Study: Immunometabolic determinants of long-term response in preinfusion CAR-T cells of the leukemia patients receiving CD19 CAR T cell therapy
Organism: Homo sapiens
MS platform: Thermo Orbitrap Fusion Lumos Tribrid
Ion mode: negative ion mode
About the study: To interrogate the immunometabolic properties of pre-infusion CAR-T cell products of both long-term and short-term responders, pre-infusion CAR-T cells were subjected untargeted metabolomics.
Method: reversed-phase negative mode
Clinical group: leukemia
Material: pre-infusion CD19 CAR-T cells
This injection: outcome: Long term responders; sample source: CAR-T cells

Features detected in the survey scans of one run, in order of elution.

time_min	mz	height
11.82	545.0269	1.6e5
11.82	295.0013	1.6e5
11.82	519.0107	1.6e5
11.82	361.0121	1.6e5
11.82	482.9919	1.6e5
11.82	196.9862	1.6e5
11.82	329.0060	1.6e5
11.82	597.0203	1.6e5
11.82	346.9784	1.5e5
11.82	286.9767	1.5e5
11.82	313.0115	1.5e5
11.82	260.9979	1.5e5
11.82	185.0034	1.5e5
11.82	447.0281	1.5e5
11.82	128.9971	1.5e5
11.82	577.0336	1.5e5
11.82	637.0125	1.5e5
11.82	303.0082	1.4e5
11.82	320.9822	1.3e5
11.82	262.9784	1.3e5
11.82	647.0171	1.3e5
11.82	365.0243	1.2e5
11.82	631.0051	1.2e5
11.82	534.9854	1.2e5
11.82	367.0209	1.2e5
11.82	529.0323	1.2e5
11.82	127.0015	1.2e5
11.82	445.0323	1.1e5
11.82	146.0000	1.1e5
11.82	609.0021	1.1e5
11.82	533.0263	1.1e5
11.82	332.9833	1.0e5
11.82	517.0329	1.0e5
11.82	319.0025	3.5e5
11.82	808.2857	3.5e5
11.82	332.9991	3.5e5
11.82	339.0086	3.4e5
11.82	408.9939	3.4e5
11.82	451.0035	3.4e5
11.82	323.0145	3.3e5
11.82	350.9903	3.3e5
11.82	406.9976	3.2e5
11.82	307.0022	3.2e5
11.82	473.0065	3.1e5
11.82	439.0039	3.1e5
11.82	384.9948	3.1e5
11.82	483.0101	3.0e5
11.82	405.0180	2.9e5
11.82	430.9973	2.9e5
11.82	380.9997	2.9e5
11.82	481.0138	2.8e5
11.82	231.9437	2.8e5
11.82	366.9845	2.7e5
11.82	531.0107	2.7e5
11.82	413.0065	2.6e5
11.82	393.0002	2.6e5
11.82	515.0165	2.6e5
11.82	344.9819	2.6e5
11.82	477.0012	2.5e5
11.82	240.9910	2.5e5
11.82	310.9963	2.5e5
11.82	487.0217	2.5e5
11.82	429.0008	2.5e5
11.82	142.9929	2.4e5
11.82	396.9943	2.4e5
11.82	435.0091	2.4e5
11.82	296.9811	2.4e5
11.82	468.9942	2.3e5
11.82	316.9216	2.3e5
11.82	424.9888	2.3e5
11.82	365.0058	2.3e5
11.82	506.9919	2.3e5
11.82	204.9884	2.3e5
11.82	484.9889	2.3e5
11.82	513.0201	2.2e5
11.82	478.9980	2.2e5
11.82	505.0130	2.2e5
11.82	229.9014	2.1e5
11.82	444.9949	2.1e5
11.82	465.0190	2.1e5
11.82	372.9943	2.1e5
11.82	461.0073	2.1e5
11.82	437.0245	2.1e5
11.82	404.9821	2.1e5
11.82	340.9865	2.1e5
11.82	284.9983	2.1e5
11.82	467.0158	2.1e5
11.82	233.0048	2.1e5
11.82	480.9944	2.1e5
11.82	322.9788	2.0e5
11.82	415.0219	2.0e5
11.82	503.0168	2.0e5
11.82	448.9886	2.0e5
11.82	541.0143	2.0e5
11.82	262.9944	2.0e5
11.82	470.9916	1.9e5
11.82	388.9878	1.9e5
11.82	288.9927	1.9e5
11.82	429.0190	1.9e5
11.82	409.0130	1.9e5
11.82	402.9857	1.8e5
11.82	547.0233	1.8e5
11.82	438.9857	1.8e5
11.82	454.9976	1.8e5
11.82	190.9942	1.8e5
11.82	513.0005	1.8e5
11.82	302.9891	1.8e5
11.82	565.0138	1.7e5
11.82	487.0043	1.7e5
11.82	623.0186	1.7e5
11.82	518.9919	1.7e5
11.82	321.0181	1.7e5
11.82	540.9951	1.7e5
11.82	477.0195	1.7e5
11.82	493.0139	1.7e5
11.82	526.9983	1.6e5
11.82	450.9860	1.6e5
11.82	553.0148	1.6e5
11.82	356.9816	1.6e5
11.82	460.9888	1.6e5
11.82	392.9828	1.6e5
11.82	539.0180	1.5e5
11.82	641.0102	1.5e5
11.82	472.9884	1.5e5
11.82	561.0013	1.5e5
11.82	427.0220	1.5e5
11.82	489.0198	1.5e5
11.82	231.0057	1.5e5
11.82	567.0110	1.5e5
11.82	573.0008	1.5e5
11.82	440.9827	1.5e5
11.82	491.0170	1.4e5
11.82	629.0269	1.4e5
11.82	525.0201	1.4e5
11.82	469.0132	1.4e5
11.82	511.0226	1.4e5
11.82	485.0263	1.4e5
11.82	428.9821	1.4e5
11.82	552.9947	1.3e5
11.82	357.0174	1.3e5
11.82	542.9915	1.3e5
11.82	486.8778	1.3e5
11.82	557.0074	1.3e5
11.82	464.9829	1.3e5
11.82	520.9878	1.2e5
11.82	419.0339	1.2e5
11.82	198.9842	1.1e5
11.82	579.0307	1.1e5
11.82	406.9805	1.1e5
11.82	549.0204	1.1e5
11.82	811.0229	1.1e5
11.82	459.0284	1.1e5
11.82	330.9839	1.1e5
11.82	576.9938	1.0e5
11.82	451.0217	1.0e5
11.82	370.9802	1.0e5
11.82	551.0367	9.3e4
11.82	585.0010	9.3e4
11.82	337.0304	9.2e4
11.83	162.9991	3.2e5
11.83	294.9843	3.1e5
11.83	352.9883	3.0e5
11.83	436.9884	2.8e5
11.83	412.9888	2.8e5
11.83	403.0028	2.7e5
11.83	459.0108	2.6e5
11.83	521.0077	2.6e5
11.83	427.0041	2.6e5
11.83	465.0010	2.5e5
11.83	320.9992	2.5e5
11.83	370.9964	2.5e5
11.83	338.9901	2.4e5
11.83	154.9929	2.3e5
11.83	403.0218	2.3e5
11.83	422.9917	2.2e5
11.83	306.9844	2.1e5
11.83	555.0104	2.1e5
11.83	508.9886	2.1e5
11.83	497.0075	2.1e5
11.83	273.0174	2.1e5
11.83	452.9827	2.0e5
11.83	426.9852	2.0e5
11.83	514.9978	2.0e5
11.83	290.9888	1.9e5
11.83	574.9979	1.9e5
11.83	538.9986	1.8e5
11.83	245.0032	1.8e5
11.83	561.0199	1.7e5
11.83	462.9860	1.7e5
11.83	496.9887	1.6e5
11.83	583.0038	1.5e5
11.83	394.9793	1.5e5
11.83	603.0115	1.5e5
11.83	486.9853	1.5e5
11.83	498.9850	1.4e5
11.83	517.0132	1.4e5
11.83	476.9826	1.4e5
11.83	523.0233	1.4e5
11.83	390.9859	1.4e5
11.83	430.9811	1.4e5
11.83	504.9948	1.3e5
11.83	577.0141	1.3e5
11.83	527.0361	1.3e5
11.83	432.9774	1.2e5
11.83	499.0227	1.2e5
11.83	178.9940	1.1e5
11.83	380.9828	1.1e5
11.83	353.0245	1.1e5
11.83	439.0210	1.1e5
11.83	601.0339	1.0e5
11.83	477.0387	1.0e5
11.83	512.9821	1.0e5
11.83	382.9806	9.8e4
11.83	164.9970	9.6e4
11.83	479.0346	9.6e4
11.84	208.9839	2.8e5
11.84	118.9928	2.4e5
11.84	222.9999	1.8e5
11.84	529.0140	1.5e5
11.84	252.9914	1.4e5
11.84	535.0045	1.4e5
11.84	532.9877	1.1e5
11.85	201.0716	3.1e5
11.85	178.2924	2.9e5
11.85	383.0155	2.4e5
11.85	242.9870	2.0e5
11.85	280.9857	1.6e5
11.85	571.0051	1.6e5
11.85	372.9757	1.5e5
11.85	270.9813	1.4e5
11.86	186.9994	2.3e5
11.86	230.9871	2.2e5
11.86	474.9855	1.7e5
11.86	256.9860	1.7e5
11.86	258.9818	1.5e5
11.86	527.0169	1.4e5
11.87	134.8949	3.5e5
11.87	168.9899	2.8e5
11.87	456.9947	2.6e5
11.87	509.0074	2.2e5
11.87	581.0082	1.9e5
11.87	236.9963	1.9e5
11.87	492.9948	1.9e5
11.87	545.0072	1.8e5
11.87	368.9821	1.8e5
11.87	416.9823	1.7e5
11.87	573.0210	1.6e5
11.87	419.0157	1.5e5
11.87	562.9968	1.5e5
11.87	510.9850	1.4e5
11.87	585.0208	1.3e5
11.87	777.0256	1.3e5
11.87	367.9196	1.1e5
11.87	454.9793	1.1e5
11.87	536.9821	1.0e5
11.87	559.0432	9.9e4
11.87	543.0305	9.3e4
11.87	397.0306	9.0e4
11.87	425.0241	7.8e4
11.87	393.1724	7.6e4
11.87	505.0320	7.5e4
11.89	201.9085	2.2e5
11.89	564.9943	1.7e5
11.89	537.0008	1.7e5
11.89	569.0267	1.5e5
11.89	745.0164	1.5e5
11.89	605.0070	1.4e5
11.89	461.0254	1.3e5
11.89	530.9915	1.3e5
11.89	466.9797	1.0e5
11.89	502.9791	9.1e4
11.89	507.0295	9.1e4
11.90	532.9265	2.7e5
11.90	489.0008	2.3e5
11.90	447.1351	2.0e5
11.90	549.0015	2.0e5
11.90	591.0117	1.8e5
11.90	212.9109	1.7e5
11.90	497.1679	1.6e5
11.90	627.0309	1.5e5
11.90	556.9884	1.4e5
11.90	393.0188	1.2e5
11.90	499.0225	1.2e5
11.90	112.9892	1.1e5
11.90	136.8919	1.1e5
11.90	212.9977	1.1e5
11.91	119.9471	3.1e5
11.91	121.9442	1.5e5
11.91	350.9288	1.5e5
11.91	382.1315	1.4e5
11.92	885.5511	2.8e5
11.92	365.1410	2.3e5
11.92	323.9097	1.4e5
11.92	418.9165	1.3e5
11.92	206.9874	1.1e5
11.92	486.9037	9.7e4
11.93	469.9135	2.8e5
11.93	265.9511	2.4e5
11.93	537.9011	1.6e5
11.93	102.9570	1.3e5
11.93	459.8851	1.0e5
11.93	391.8977	9.8e4
11.94	401.9260	3.0e5
11.94	306.9196	2.3e5
11.94	201.6816	2.3e5
11.94	238.9319	2.2e5
11.94	510.8820	1.4e5
11.94	605.8887	1.3e5
11.94	400.9099	1.1e5
11.94	308.9167	1.0e5
11.94	269.0043	7.6e4
11.94	128.9598	7.1e4
11.94	332.9228	6.5e4
11.94	342.8731	6.4e4
11.94	553.8749	5.2e4
11.95	374.9070	1.8e5
11.95	442.8945	1.6e5
11.95	468.8969	1.1e5
11.95	536.8852	1.1e5
11.95	578.8695	1.1e5
11.95	594.4120	1.1e5
11.95	646.8579	8.1e4
11.95	240.9295	5.8e4
11.95	300.9801	4.8e4
11.96	588.8982	3.6e5
11.96	656.8862	1.5e5
11.96	724.8743	9.4e4
11.96	128.9287	6.6e4
11.96	202.1250	6.2e4
11.96	279.0069	5.8e4
11.96	258.9817	5.3e4
11.96	117.9192	4.9e4
11.97	766.5388	9.8e4
11.97	184.9166	8.6e4
11.97	183.9920	7.6e4
11.97	255.0063	7.0e4
11.97	166.9938	6.9e4
11.97	511.0211	5.2e4
11.98	118.9270	7.8e4
11.98	367.9068	6.8e4
11.98	191.1079	5.3e4
11.99	118.9244	1.2e5
11.99	133.9238	7.7e4
11.99	113.9264	6.7e4
11.99	299.9195	6.4e4
11.99	205.0089	6.0e4
11.99	394.8911	5.1e4
12.00	464.8787	6.6e4
12.01	396.8915	1.8e5
12.01	398.8870	7.1e4
12.02	328.9041	1.7e5
12.02	294.9536	9.0e4
12.02	362.9413	7.7e4
12.02	330.8994	7.0e4
12.03	226.9661	3.1e5
12.03	163.8977	2.1e5
12.03	260.9165	1.9e5
12.03	119.9077	1.9e5
12.03	374.8971	9.3e4
12.03	378.9188	8.7e4
12.03	442.8845	7.6e4
12.03	828.5735	7.5e4
12.03	165.8946	6.5e4
12.03	121.9048	6.1e4
12.03	262.9119	5.8e4
12.03	229.9162	5.8e4
12.03	476.8342	5.7e4
12.03	526.8494	5.5e4
12.03	408.8469	5.4e4
12.03	148.9500	4.9e4
12.04	130.9838	3.5e5
12.04	272.9592	1.4e5
12.04	458.8622	1.3e5
12.04	310.9313	9.4e4
12.04	356.9243	8.6e4
12.04	147.9472	6.8e4
12.05	324.8825	3.5e5
12.05	342.8553	3.1e5
12.05	390.8744	3.0e5
12.05	372.9018	2.1e5
12.05	102.9337	2.0e5
12.05	178.9493	1.9e5
12.05	308.9058	1.7e5
12.05	520.8323	1.5e5
12.05	454.8407	1.4e5
12.05	436.8676	1.3e5
12.05	418.8949	1.2e5
12.05	440.8891	1.2e5
12.05	470.8175	1.2e5
12.05	177.9034	1.2e5
12.05	538.8051	1.0e5
12.05	540.8008	1.0e5
12.05	392.8701	9.5e4
12.05	344.8517	9.3e4
12.05	588.8200	9.0e4
12.05	480.3099	8.6e4
12.05	570.8471	8.1e4
12.05	486.8820	7.6e4
12.05	101.9416	7.4e4
12.05	136.8948	7.0e4
